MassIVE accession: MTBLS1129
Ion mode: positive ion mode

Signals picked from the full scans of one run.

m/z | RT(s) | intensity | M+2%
517.302 | 147 | 4.3e3 | -
155.155 | 147 | 1.5e4 | -
406.555 | 147 | 8.5e3 | -
609.326 | 147 | 6.1e3 | -
496.276 | 147 | 5.6e3 | -
504.936 | 147 | 5.4e3 | -
372.459 | 147 | 4.8e3 | -
231.907 | 147 | 4.7e3 | -
316.212 | 148 | 9.8e3 | -
434.875 | 148 | 1.8e4 | -
651.808 | 148 | 1.8e4 | -
447.524 | 148 | 9.0e3 | -
547.949 | 149 | 7.4e3 | -
436.196 | 149 | 7.2e3 | -
301.118 | 149 | 1.2e4 | -
687.324 | 149 | 9.6e3 | -
430.889 | 149 | 7.9e3 | -
454.727 | 149 | 7.6e3 | -
471.204 | 149 | 7.6e3 | -
459.253 | 149 | 5.3e3 | -
477.561 | 149 | 1.1e4 | -
197.173 | 149 | 9.9e3 | -
169.046 | 149 | 6.3e3 | -
384.771 | 149 | 5.7e3 | -
424.897 | 149 | 3.9e3 | -
520.906 | 150 | 1.2e4 | -
174.021 | 150 | 9.5e3 | -
272.933 | 150 | 7.1e3 | -
505.266 | 150 | 5.0e3 | -
790.844 | 150 | 4.1e3 | -
520.243 | 150 | 3.8e4 | -
779.855 | 150 | 1.9e4 | -
771.871 | 150 | 1.3e4 | -
514.914 | 150 | 7.1e3 | -
532.891 | 150 | 7.0e3 | -
507.593 | 150 | 6.4e3 | -
467.265 | 150 | 4.6e3 | -
465.236 | 150 | 5.1e3 | -
798.827 | 150 | 4.9e3 | -
480.490 | 150 | 4.6e3 | -
